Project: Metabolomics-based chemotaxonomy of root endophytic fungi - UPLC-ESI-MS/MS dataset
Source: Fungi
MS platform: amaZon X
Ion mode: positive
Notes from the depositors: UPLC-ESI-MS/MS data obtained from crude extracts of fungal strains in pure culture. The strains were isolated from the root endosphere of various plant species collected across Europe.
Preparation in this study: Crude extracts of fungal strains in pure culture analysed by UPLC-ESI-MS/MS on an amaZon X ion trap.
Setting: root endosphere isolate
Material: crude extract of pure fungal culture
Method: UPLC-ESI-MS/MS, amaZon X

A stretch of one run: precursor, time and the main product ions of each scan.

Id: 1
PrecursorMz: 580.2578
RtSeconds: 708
peaks:
- [532.451, 999]
- [550.462, 795]
- [562.436, 465]
- [551.414, 388]
- [533.461, 369]
- [563.437, 155]
- [534.481, 148]
- [546.445, 148]
- [552.398, 94]
- [560.402, 94]
- [561.439, 64]
- [514.430, 45]
- [515.472, 35]
- [542.449, 32]
- [564.430, 32]

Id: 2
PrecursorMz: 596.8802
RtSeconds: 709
peaks:
- [578.442, 999]
- [579.422, 458]
- [560.486, 153]
- [518.506, 112]
- [561.464, 103]
- [577.541, 102]
- [580.441, 100]
- [536.481, 86]
- [562.487, 80]
- [550.439, 38]
- [551.421, 35]
- [538.431, 31]

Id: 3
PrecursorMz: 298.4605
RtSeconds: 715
peaks:
- [280.105, 999]
- [279.247, 673]
- [256.148, 474]
- [279.044, 467]
- [271.178, 430]
- [251.169, 360]
- [238.053, 348]
- [284.241, 338]
- [236.272, 338]
- [278.303, 334]
- [262.178, 287]
- [239.029, 271]
- [281.084, 271]
- [225.116, 264]
- [268.259, 242]
- [223.022, 204]
- [264.959, 188]
- [275.116, 187]
- [236.990, 180]
- [199.178, 172]
- [207.053, 164]
- [283.083, 148]

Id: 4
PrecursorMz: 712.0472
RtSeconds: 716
peaks:
- [600.470, 999]
- [692.458, 518]
- [582.484, 379]
- [694.402, 245]
- [693.452, 198]
- [598.501, 185]
- [564.545, 144]
- [546.462, 114]
- [580.418, 113]
- [676.578, 97]
- [601.498, 88]
- [581.525, 84]
- [599.412, 81]
- [547.491, 76]
- [583.458, 73]
- [691.511, 63]
- [693.902, 57]
- [565.448, 51]
- [448.300, 50]
- [326.273, 46]
- [466.309, 45]
- [648.506, 44]

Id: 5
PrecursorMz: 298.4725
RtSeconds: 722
peaks:
- [281.127, 999]
- [279.991, 795]
- [270.241, 665]
- [280.247, 644]
- [279.185, 630]
- [163.147, 616]
- [125.112, 499]
- [252.178, 444]
- [268.022, 442]
- [251.147, 437]
- [264.270, 419]
- [267.137, 392]
- [227.102, 377]
- [269.022, 325]
- [269.309, 318]
- [222.991, 314]
- [240.084, 263]
- [172.954, 255]
- [243.871, 250]
- [181.115, 227]
- [197.083, 225]
- [241.272, 223]

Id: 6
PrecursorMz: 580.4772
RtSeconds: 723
peaks:
- [562.476, 999]
- [520.509, 738]
- [502.524, 475]
- [546.443, 420]
- [563.474, 402]
- [521.476, 290]
- [503.548, 222]
- [564.491, 118]
- [534.423, 90]
- [561.468, 66]
- [535.504, 51]
- [533.448, 47]
- [294.117, 45]
- [516.440, 45]
- [236.091, 44]
- [552.430, 41]
- [522.498, 40]
- [302.073, 33]
- [504.464, 31]

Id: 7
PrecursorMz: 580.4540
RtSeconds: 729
peaks:
- [562.454, 999]
- [546.463, 411]
- [563.415, 325]
- [544.507, 324]
- [534.446, 313]
- [564.429, 150]
- [314.248, 124]
- [545.437, 114]
- [535.385, 112]
- [520.496, 111]
- [296.302, 106]
- [518.507, 93]
- [250.252, 89]
- [532.477, 70]
- [294.131, 63]
- [561.490, 63]
- [550.464, 56]
- [551.438, 55]
- [236.018, 51]
- [552.469, 51]
- [516.361, 51]
- [435.294, 50]

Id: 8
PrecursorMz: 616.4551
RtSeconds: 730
peaks:
- [580.417, 999]
- [581.456, 440]
- [598.397, 288]
- [599.423, 109]
- [597.502, 53]
- [581.010, 41]
- [600.433, 34]

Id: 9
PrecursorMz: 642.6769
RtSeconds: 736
peaks:
- [624.439, 999]
- [546.475, 812]
- [564.502, 580]
- [547.452, 494]
- [606.452, 398]
- [625.405, 295]
- [565.468, 253]
- [582.460, 167]
- [623.462, 158]
- [607.390, 144]
- [605.492, 132]
- [548.481, 90]
- [622.398, 80]
- [596.473, 76]
- [578.453, 67]
- [597.217, 45]
- [566.479, 42]
- [581.454, 41]
- [608.514, 40]
- [329.088, 40]
- [583.554, 33]

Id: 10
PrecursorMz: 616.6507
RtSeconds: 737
peaks:
- [583.453, 999]
- [597.464, 969]
- [598.409, 397]
- [580.457, 391]
- [584.384, 223]
- [581.542, 157]
- [579.434, 122]
- [599.301, 88]
- [601.206, 63]
- [447.178, 62]
- [599.579, 44]
- [340.238, 39]
- [583.892, 33]
- [582.423, 33]

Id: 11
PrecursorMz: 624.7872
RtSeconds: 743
peaks:
- [546.469, 999]
- [606.411, 658]
- [547.468, 517]
- [607.416, 192]
- [564.421, 169]
- [548.458, 73]
- [578.412, 59]
- [606.953, 46]
- [565.440, 42]
- [608.442, 31]

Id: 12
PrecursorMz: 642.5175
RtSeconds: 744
peaks:
- [624.449, 999]
- [546.474, 602]
- [564.510, 315]
- [625.407, 293]
- [547.377, 190]
- [606.467, 185]
- [565.476, 157]
- [582.457, 132]
- [607.510, 70]
- [580.456, 44]
- [578.452, 42]
- [548.509, 42]
- [623.545, 42]
- [622.395, 41]
- [563.465, 40]
- [562.474, 39]
- [581.434, 37]
- [519.517, 35]
- [461.159, 33]

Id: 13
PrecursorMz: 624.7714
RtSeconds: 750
peaks:
- [546.473, 999]
- [547.447, 509]
- [606.491, 300]
- [564.429, 206]
- [548.481, 103]
- [607.408, 103]
- [565.428, 61]
- [608.416, 31]

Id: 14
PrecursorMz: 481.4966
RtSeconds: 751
peaks:
- [355.177, 999]
- [356.170, 236]
- [453.289, 112]
- [464.201, 63]
- [383.253, 55]
- [463.324, 44]
- [422.305, 42]
- [465.338, 38]

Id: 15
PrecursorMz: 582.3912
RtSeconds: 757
peaks:
- [562.541, 999]
- [564.434, 755]
- [302.086, 706]
- [546.493, 667]
- [227.970, 488]
- [534.218, 352]
- [214.043, 323]
- [563.375, 309]
- [270.980, 261]
- [326.239, 250]
- [565.273, 243]
- [461.231, 207]
- [522.254, 200]
- [303.011, 197]
- [532.216, 193]
- [563.150, 174]
- [566.422, 170]
- [565.822, 156]
- [310.224, 153]
- [273.054, 145]
- [308.231, 143]
- [488.231, 137]

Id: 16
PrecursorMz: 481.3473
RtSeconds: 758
peaks:
- [355.216, 999]
- [464.235, 427]
- [462.219, 344]
- [435.321, 299]
- [463.257, 255]
- [465.274, 213]
- [356.155, 170]
- [357.176, 169]
- [436.385, 159]
- [461.211, 150]
- [437.369, 132]
- [373.247, 128]
- [283.211, 104]
- [422.242, 100]
- [434.305, 88]
- [443.132, 79]
- [239.907, 77]
- [436.113, 62]
- [359.142, 59]
- [444.143, 58]
- [378.327, 54]
- [352.116, 53]

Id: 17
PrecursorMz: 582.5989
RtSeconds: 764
peaks:
- [564.412, 999]
- [566.426, 961]
- [548.474, 959]
- [546.470, 957]
- [308.269, 553]
- [547.448, 353]
- [565.364, 276]
- [328.233, 252]
- [326.244, 223]
- [310.239, 178]
- [563.374, 167]
- [530.511, 138]
- [503.026, 115]
- [358.880, 107]
- [536.426, 90]
- [302.064, 89]
- [565.016, 88]
- [563.097, 85]
- [540.484, 82]
- [340.213, 81]
- [228.005, 78]
- [409.336, 78]

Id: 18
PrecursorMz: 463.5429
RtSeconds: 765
peaks:
- [447.225, 999]
- [355.147, 872]
- [445.300, 263]
- [446.258, 175]
- [356.205, 144]
- [444.346, 127]
- [426.187, 103]
- [419.154, 98]
- [402.254, 84]
- [357.204, 76]
- [363.356, 71]
- [427.216, 71]
- [444.147, 70]
- [446.538, 63]
- [237.102, 62]
- [403.292, 55]
- [379.185, 51]
- [435.203, 50]
- [421.220, 49]
- [413.323, 49]
- [429.299, 42]
- [423.090, 37]

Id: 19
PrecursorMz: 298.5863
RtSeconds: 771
peaks:
- [199.178, 999]
- [227.024, 934]
- [278.135, 932]
- [169.100, 928]
- [223.147, 831]
- [139.960, 696]
- [280.212, 685]
- [191.175, 557]
- [262.241, 532]
- [281.213, 509]
- [177.178, 445]
- [203.115, 444]
- [282.959, 412]
- [263.178, 403]
- [239.098, 393]
- [269.012, 391]
- [227.928, 386]
- [254.266, 319]
- [241.052, 303]
- [237.801, 296]
- [279.334, 290]
- [227.213, 271]

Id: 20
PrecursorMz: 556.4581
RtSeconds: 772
peaks:
- [298.228, 999]
- [538.456, 869]
- [539.399, 781]
- [282.292, 606]
- [299.218, 423]
- [536.490, 370]
- [300.308, 370]
- [538.144, 291]
- [540.305, 260]
- [537.097, 241]
- [515.239, 238]
- [537.459, 222]
- [520.518, 213]
- [283.278, 179]
- [371.129, 178]
- [340.313, 161]
- [446.226, 158]
- [496.275, 138]
- [444.290, 136]
- [546.837, 109]
- [427.281, 82]
- [512.435, 77]

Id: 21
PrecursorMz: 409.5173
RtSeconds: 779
peaks:
- [391.261, 999]
- [284.116, 749]
- [285.143, 678]
- [267.116, 470]
- [365.248, 366]
- [283.152, 267]
- [392.206, 243]
- [227.083, 239]
- [223.086, 208]
- [239.074, 171]
- [266.036, 167]
- [251.111, 165]
- [268.073, 157]
- [321.135, 148]
- [307.147, 147]
- [286.212, 138]
- [281.162, 133]
- [249.053, 127]
- [201.192, 126]
- [390.461, 123]
- [265.016, 116]
- [374.282, 112]

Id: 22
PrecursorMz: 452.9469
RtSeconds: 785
peaks:
- [312.352, 999]
- [411.188, 360]
- [413.183, 354]
- [309.109, 319]
- [313.354, 201]
- [325.111, 180]
- [432.168, 175]
- [295.106, 108]
- [433.312, 89]
- [420.288, 71]
- [172.214, 64]
- [392.365, 63]
- [341.218, 59]
- [311.132, 57]
- [450.045, 50]
- [433.757, 49]
- [408.215, 45]
- [436.316, 45]
- [410.272, 41]
- [451.210, 40]
- [339.145, 39]
- [435.487, 38]

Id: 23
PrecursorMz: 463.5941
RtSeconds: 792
peaks:
- [355.169, 999]
- [356.154, 280]
- [445.269, 114]
- [444.230, 59]
- [447.315, 52]
- [421.192, 51]
- [419.199, 44]
- [444.449, 42]
- [446.408, 42]
- [446.184, 41]
- [423.163, 40]
- [294.198, 38]
- [357.230, 37]
- [426.180, 37]

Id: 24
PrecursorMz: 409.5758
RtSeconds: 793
peaks:
- [391.212, 999]
- [125.055, 928]
- [265.080, 625]
- [267.114, 599]
- [249.047, 527]
- [321.163, 324]
- [268.165, 311]
- [392.205, 282]
- [213.130, 245]
- [391.328, 226]
- [363.247, 212]
- [225.070, 208]
- [349.254, 192]
- [322.174, 188]
- [175.014, 175]
- [223.024, 162]
- [221.141, 158]
- [393.133, 149]
- [285.183, 149]
- [380.334, 143]
- [211.058, 137]
- [171.025, 132]

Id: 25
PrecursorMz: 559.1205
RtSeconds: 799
peaks:
- [439.339, 999]
- [479.332, 471]
- [302.075, 238]
- [440.262, 154]
- [540.367, 134]
- [271.072, 78]
- [455.353, 75]
- [539.276, 74]
- [542.235, 68]
- [480.285, 65]
- [516.293, 65]
- [313.155, 63]
- [303.020, 61]
- [541.355, 59]
- [497.846, 59]
- [321.192, 57]
- [255.023, 53]
- [543.151, 50]
- [437.285, 50]
- [514.407, 49]
- [557.401, 48]
- [524.212, 47]

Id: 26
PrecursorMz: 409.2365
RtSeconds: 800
peaks:
- [283.132, 999]
- [365.328, 452]
- [391.280, 425]
- [366.317, 358]
- [255.073, 353]
- [363.154, 333]
- [268.171, 316]
- [267.092, 289]
- [265.075, 265]
- [389.274, 253]
- [364.136, 253]
- [125.099, 231]
- [284.173, 203]
- [390.248, 187]
- [269.159, 185]
- [361.214, 183]
- [293.234, 182]
- [239.128, 179]
- [147.096, 165]
- [195.080, 163]
- [392.178, 160]
- [226.097, 156]

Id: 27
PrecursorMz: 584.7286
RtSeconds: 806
peaks:
- [566.490, 999]
- [567.479, 415]
- [548.480, 370]
- [549.467, 184]
- [568.490, 141]
- [565.425, 129]
- [328.283, 68]
- [547.437, 62]
- [520.524, 59]
- [326.263, 58]
- [526.449, 57]
- [523.375, 55]
- [311.192, 55]
- [371.250, 51]
- [249.064, 48]
- [439.253, 48]
- [270.310, 48]
- [255.146, 48]
- [508.485, 46]
- [199.106, 43]
- [472.176, 41]
- [214.016, 41]

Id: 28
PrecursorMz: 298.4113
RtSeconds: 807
peaks:
- [200.028, 999]
- [279.159, 961]
- [263.178, 411]
- [213.084, 383]
- [225.119, 367]
- [255.991, 331]
- [210.227, 309]
- [255.272, 275]
- [296.334, 267]
- [269.178, 262]
- [279.997, 252]
- [251.011, 236]
- [182.959, 235]
- [278.121, 233]
- [278.297, 216]
- [197.022, 209]
- [233.084, 205]
- [203.209, 202]
- [239.209, 189]
- [173.057, 187]
- [158.053, 186]
- [209.959, 174]

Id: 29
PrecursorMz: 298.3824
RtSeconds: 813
peaks:
- [268.230, 999]
- [253.236, 981]
- [184.178, 920]
- [263.197, 897]
- [260.116, 841]
- [256.304, 596]
- [278.775, 570]
- [157.991, 544]
- [135.147, 539]
- [282.334, 415]
- [196.990, 369]
- [111.115, 368]
- [258.991, 350]
- [152.899, 280]
- [115.991, 265]
- [190.021, 234]
- [102.022, 219]
- [186.147, 193]
- [278.147, 187]
- [147.084, 175]
- [233.177, 152]
- [261.271, 123]

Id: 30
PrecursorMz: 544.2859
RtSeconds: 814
peaks:
- [525.344, 999]
- [527.367, 923]
- [248.042, 843]
- [524.269, 739]
- [526.261, 715]
- [498.327, 479]
- [161.081, 443]
- [208.043, 417]
- [399.254, 412]
- [483.317, 377]
- [524.491, 363]
- [512.463, 359]
- [406.254, 341]
- [528.311, 339]
- [397.323, 315]
- [484.323, 308]
- [510.370, 304]
- [440.325, 282]
- [506.283, 272]
- [502.400, 260]
- [452.299, 256]
- [514.285, 255]

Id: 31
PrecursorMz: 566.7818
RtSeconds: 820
peaks:
- [548.492, 999]
- [387.260, 515]
- [549.482, 392]
- [341.285, 318]
- [387.728, 190]
- [388.231, 143]
- [550.435, 100]
- [388.728, 82]
- [342.318, 79]
- [267.260, 33]

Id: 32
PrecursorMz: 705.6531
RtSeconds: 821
peaks:
- [688.491, 999]
- [669.488, 494]
- [450.240, 460]
- [687.501, 437]
- [644.495, 379]
- [670.403, 360]
- [633.467, 333]
- [447.229, 270]
- [689.591, 265]
- [406.363, 253]
- [451.359, 213]
- [685.438, 211]
- [686.307, 204]
- [421.272, 192]
- [668.366, 181]
- [435.249, 178]
- [645.905, 176]
- [477.233, 175]
- [642.440, 173]
- [602.407, 160]
- [407.287, 156]
- [662.436, 155]

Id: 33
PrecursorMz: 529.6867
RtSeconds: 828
peaks:
- [473.244, 999]
- [519.772, 847]
- [511.008, 727]
- [455.305, 722]
- [502.459, 711]
- [483.159, 707]
- [289.993, 702]
- [512.354, 648]
- [513.084, 599]
- [511.322, 593]
- [218.897, 571]
- [418.240, 540]
- [398.059, 524]
- [319.240, 506]
- [492.366, 492]
- [510.212, 470]
- [389.147, 461]
- [510.062, 454]
- [387.303, 452]
- [447.272, 452]
- [419.390, 451]
- [381.179, 444]

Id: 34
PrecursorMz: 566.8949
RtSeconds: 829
peaks:
- [548.491, 999]
- [549.487, 370]
- [551.325, 231]
- [550.443, 117]
- [538.363, 39]
- [519.479, 32]
- [313.177, 31]

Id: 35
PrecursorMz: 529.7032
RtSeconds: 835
peaks:
- [360.324, 999]
- [361.364, 369]
- [510.304, 365]
- [411.248, 184]
- [512.111, 167]
- [349.096, 159]
- [451.396, 125]
- [483.269, 123]
- [512.346, 120]
- [229.066, 97]
- [484.317, 92]
- [485.163, 88]
- [419.281, 85]
- [487.430, 84]
- [406.177, 82]
- [502.222, 82]
- [469.253, 79]
- [449.252, 77]
- [197.071, 76]
- [513.279, 74]
- [511.115, 74]
- [243.149, 72]

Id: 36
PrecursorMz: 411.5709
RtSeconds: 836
peaks:
- [287.153, 999]
- [285.143, 760]
- [341.185, 439]
- [269.152, 350]
- [267.119, 340]
- [393.281, 307]
- [353.220, 210]
- [173.113, 187]
- [288.130, 182]
- [271.134, 176]
- [231.135, 175]
- [309.184, 160]
- [251.194, 158]
- [215.085, 141]
- [229.139, 139]
- [191.142, 130]
- [286.199, 126]
- [243.134, 122]
- [394.292, 116]
- [253.162, 116]
- [139.038, 111]
- [284.172, 104]

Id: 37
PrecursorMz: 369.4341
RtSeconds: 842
peaks:
- [323.261, 999]
- [351.220, 923]
- [269.215, 589]
- [270.184, 538]
- [227.151, 518]
- [309.213, 423]
- [245.127, 338]
- [271.202, 304]
- [313.200, 300]
- [349.348, 291]
- [229.176, 286]
- [324.209, 260]
- [273.165, 255]
- [215.196, 249]
- [231.169, 229]
- [255.123, 228]
- [187.148, 226]
- [333.250, 216]
- [159.180, 201]
- [199.111, 188]
- [213.120, 184]
- [257.204, 176]

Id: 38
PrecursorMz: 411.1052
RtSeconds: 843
peaks:
- [285.138, 999]
- [339.169, 288]
- [283.165, 231]
- [286.147, 201]
- [284.166, 167]
- [391.232, 158]
- [267.197, 125]
- [189.075, 125]
- [393.224, 99]
- [392.257, 97]
- [287.159, 93]
- [257.161, 85]
- [229.092, 83]
- [269.139, 75]
- [217.108, 75]
- [340.224, 69]
- [307.192, 68]
- [311.185, 66]
- [133.138, 64]
- [243.088, 63]
- [321.159, 60]
- [203.085, 60]

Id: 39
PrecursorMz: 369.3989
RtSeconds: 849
peaks:
- [323.239, 999]
- [351.203, 853]
- [270.202, 721]
- [269.191, 500]
- [309.194, 422]
- [227.171, 399]
- [245.141, 365]
- [229.183, 357]
- [255.169, 353]
- [215.142, 313]
- [313.179, 271]
- [349.350, 253]
- [187.160, 247]
- [324.285, 238]
- [271.275, 236]
- [273.149, 211]
- [199.128, 193]
- [267.177, 189]
- [163.119, 184]
- [175.081, 181]
- [333.240, 166]
- [281.168, 160]

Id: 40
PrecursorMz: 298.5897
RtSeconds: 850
peaks:
- [226.994, 999]
- [279.115, 935]
- [280.228, 815]
- [268.196, 665]
- [188.240, 488]
- [241.081, 462]
- [159.065, 450]
- [229.209, 430]
- [168.866, 359]
- [278.224, 335]
- [139.022, 280]
- [242.115, 271]
- [281.116, 263]
- [184.116, 261]
- [172.991, 237]
- [254.897, 220]
- [207.084, 203]
- [253.053, 177]
- [269.146, 171]
- [210.959, 152]
- [271.302, 145]
- [173.989, 116]

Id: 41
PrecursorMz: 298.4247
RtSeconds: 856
peaks:
- [255.185, 999]
- [227.154, 586]
- [256.104, 215]
- [242.159, 203]
- [187.133, 162]
- [241.180, 145]
- [279.147, 110]
- [161.089, 103]
- [239.025, 102]
- [256.265, 101]
- [185.063, 98]
- [189.096, 96]
- [228.163, 96]
- [171.076, 90]
- [280.174, 90]
- [172.959, 84]
- [151.175, 79]
- [202.179, 76]
- [199.089, 63]
- [157.135, 59]
- [267.288, 57]
- [254.117, 49]

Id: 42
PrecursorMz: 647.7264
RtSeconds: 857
peaks:
- [441.269, 999]
- [591.337, 449]
- [385.263, 335]
- [592.362, 229]
- [442.259, 223]
- [347.116, 158]
- [329.172, 147]
- [235.010, 142]
- [291.099, 137]
- [628.465, 114]
- [527.355, 112]
- [586.467, 105]
- [386.269, 103]
- [611.489, 101]
- [629.415, 101]
- [392.252, 97]
- [587.414, 97]
- [645.393, 80]
- [423.219, 73]
- [479.261, 69]
- [535.357, 62]
- [403.242, 61]

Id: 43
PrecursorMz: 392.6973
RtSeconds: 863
peaks:
- [268.127, 999]
- [148.977, 728]
- [269.147, 307]
- [279.043, 292]
- [267.099, 235]
- [281.094, 168]
- [166.994, 142]
- [333.125, 107]
- [321.184, 79]
- [113.075, 70]
- [373.308, 67]
- [307.256, 64]
- [375.234, 63]
- [225.089, 62]
- [150.049, 57]
- [279.758, 53]
- [247.081, 51]
- [335.159, 47]
- [322.089, 46]
- [260.216, 45]
- [265.026, 44]
- [374.256, 43]

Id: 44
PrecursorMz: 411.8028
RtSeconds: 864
peaks:
- [393.232, 999]
- [394.278, 369]
- [269.155, 231]
- [301.196, 142]
- [335.243, 91]
- [268.109, 70]
- [251.121, 65]
- [375.229, 57]
- [173.046, 54]
- [189.187, 48]
- [376.199, 44]
- [287.198, 42]
- [171.999, 39]
- [323.199, 39]
- [353.237, 38]
- [363.209, 34]
- [267.144, 30]

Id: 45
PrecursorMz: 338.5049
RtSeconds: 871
peaks:
- [321.269, 999]
- [303.265, 892]
- [219.139, 154]
- [149.084, 136]
- [163.151, 124]
- [221.161, 117]
- [304.260, 105]
- [254.167, 104]
- [268.185, 94]
- [319.204, 89]
- [322.275, 88]
- [111.121, 86]
- [164.086, 81]
- [233.285, 81]
- [274.147, 71]
- [153.184, 70]
- [282.211, 69]
- [320.184, 61]
- [179.142, 60]
- [177.178, 53]
- [205.959, 53]
- [192.157, 49]

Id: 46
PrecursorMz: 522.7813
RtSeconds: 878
peaks:
- [298.365, 999]
- [270.302, 807]
- [299.371, 301]
- [505.338, 288]
- [465.382, 173]
- [297.130, 151]
- [271.288, 148]
- [477.315, 142]
- [464.315, 138]
- [506.380, 102]
- [503.341, 98]
- [283.129, 83]
- [379.231, 83]
- [504.239, 78]
- [504.526, 75]
- [439.257, 69]
- [476.462, 63]
- [237.127, 63]
- [405.232, 62]
- [322.170, 59]
- [282.222, 58]
- [353.201, 57]

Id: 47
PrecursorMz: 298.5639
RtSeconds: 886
peaks:
- [195.147, 999]
- [279.053, 650]
- [121.084, 466]
- [255.272, 310]
- [253.062, 242]
- [282.239, 225]
- [253.211, 208]
- [239.085, 149]
- [123.115, 123]
- [206.116, 113]
- [241.173, 44]

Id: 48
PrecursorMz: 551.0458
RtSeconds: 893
peaks:
- [298.348, 999]
- [535.389, 217]
- [299.357, 190]
- [343.258, 55]
- [465.254, 44]
- [534.341, 32]

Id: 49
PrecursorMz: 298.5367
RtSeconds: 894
peaks:
- [247.179, 999]
- [130.990, 174]
- [263.241, 140]
- [225.928, 104]
- [165.144, 100]
- [251.867, 80]
- [109.084, 77]
- [228.959, 76]
- [279.303, 62]
- [280.178, 39]

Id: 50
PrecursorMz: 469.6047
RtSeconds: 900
peaks:
- [451.314, 999]
- [270.215, 606]
- [452.258, 543]
- [283.088, 313]
- [450.401, 184]
- [409.188, 170]
- [271.196, 164]
- [453.294, 164]
- [413.110, 157]
- [425.166, 138]
- [172.073, 127]
- [328.147, 126]
- [149.055, 125]
- [400.741, 124]
- [454.962, 107]
- [284.169, 104]
- [427.139, 104]
- [313.153, 102]
- [197.171, 102]
- [446.799, 96]
- [177.037, 93]
- [269.064, 91]

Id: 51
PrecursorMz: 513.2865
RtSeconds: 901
peaks:
- [511.178, 999]
- [495.216, 772]
- [255.081, 612]
- [477.324, 364]
- [327.152, 326]
- [469.282, 260]
- [494.333, 259]
- [496.343, 217]
- [443.236, 212]
- [283.176, 192]
- [495.397, 183]
- [493.302, 170]
- [472.392, 167]
- [497.344, 121]
- [478.359, 117]
- [256.125, 117]
- [454.311, 115]
- [369.138, 115]
- [273.133, 112]
- [465.241, 108]
- [429.224, 107]
- [466.965, 105]

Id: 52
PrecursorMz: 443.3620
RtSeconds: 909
peaks:
- [427.214, 999]
- [425.229, 865]
- [261.089, 861]
- [397.196, 823]
- [426.318, 788]
- [424.290, 766]
- [423.320, 747]
- [399.276, 744]
- [311.237, 739]
- [341.249, 559]
- [189.052, 480]
- [315.145, 450]
- [257.046, 448]
- [229.116, 443]
- [262.055, 438]
- [398.219, 422]
- [191.134, 416]
- [309.216, 387]
- [385.119, 382]
- [409.328, 382]
- [356.982, 373]
- [246.957, 356]

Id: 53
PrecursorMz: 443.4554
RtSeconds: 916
peaks:
- [425.297, 999]
- [261.107, 491]
- [399.206, 457]
- [424.372, 347]
- [426.334, 315]
- [299.176, 311]
- [311.246, 264]
- [281.211, 262]
- [415.497, 251]
- [247.051, 249]
- [427.318, 247]
- [246.116, 236]
- [385.173, 220]
- [359.146, 220]
- [387.224, 219]
- [383.230, 205]
- [363.255, 199]
- [441.206, 189]
- [300.063, 179]
- [396.266, 179]
- [159.199, 173]
- [379.082, 162]

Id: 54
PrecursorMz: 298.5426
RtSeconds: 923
peaks:
- [268.303, 999]
- [161.928, 743]
- [227.157, 704]
- [255.066, 505]
- [214.209, 455]
- [279.085, 365]
- [186.053, 347]
- [254.272, 337]
- [169.146, 314]
- [217.177, 249]
- [253.019, 97]

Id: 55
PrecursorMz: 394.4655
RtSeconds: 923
peaks:
- [134.089, 999]
- [323.231, 364]
- [322.221, 270]
- [135.091, 97]
- [324.216, 94]
- [282.161, 74]
- [173.091, 38]
- [252.215, 31]
- [268.127, 31]

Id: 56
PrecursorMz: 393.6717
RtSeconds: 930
peaks:
- [268.137, 999]
- [269.171, 389]
- [267.153, 239]
- [335.206, 166]
- [211.120, 105]
- [199.073, 92]
- [375.273, 59]
- [251.141, 54]
- [309.143, 47]
- [241.110, 43]
- [265.177, 40]
- [171.090, 39]
- [270.124, 39]
- [297.259, 36]
- [291.129, 31]
- [225.160, 31]

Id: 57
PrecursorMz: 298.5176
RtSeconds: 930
peaks:
- [280.209, 999]
- [282.303, 765]
- [263.147, 709]
- [173.021, 652]
- [268.313, 501]
- [158.147, 288]
- [253.083, 139]

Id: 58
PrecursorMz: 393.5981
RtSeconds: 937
peaks:
- [268.119, 999]
- [269.142, 369]
- [267.189, 193]
- [335.238, 174]
- [199.139, 88]
- [211.126, 72]
- [251.180, 68]
- [270.135, 56]
- [227.206, 54]
- [375.308, 45]
- [283.217, 44]
- [291.185, 40]
- [173.073, 37]
- [309.138, 37]
- [213.075, 36]
- [253.158, 35]
- [265.138, 33]
- [336.223, 32]
- [225.103, 32]

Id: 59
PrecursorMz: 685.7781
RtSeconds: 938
peaks:
- [683.318, 999]
- [468.187, 437]
- [611.710, 305]
- [598.241, 298]
- [399.180, 261]
- [678.897, 244]
- [541.272, 221]
- [666.116, 215]
- [427.990, 208]
- [649.147, 187]
- [369.369, 184]
- [277.085, 168]
- [669.585, 167]
- [660.303, 166]
- [615.441, 158]
- [665.309, 152]
- [556.428, 146]
- [665.085, 146]
- [649.374, 132]
- [640.329, 117]
- [331.085, 112]
- [544.054, 108]

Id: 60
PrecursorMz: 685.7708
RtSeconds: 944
peaks:
- [611.311, 999]
- [683.356, 342]
- [371.206, 331]
- [641.340, 310]
- [308.987, 293]
- [674.053, 277]
- [429.107, 276]
- [640.227, 251]
- [329.226, 228]
- [547.522, 222]
- [615.388, 206]
- [669.388, 200]
- [604.334, 192]
- [271.059, 186]
- [649.294, 177]
- [485.022, 174]
- [681.651, 171]
- [426.053, 169]
- [624.350, 168]
- [616.499, 163]
- [618.553, 155]
- [666.504, 148]
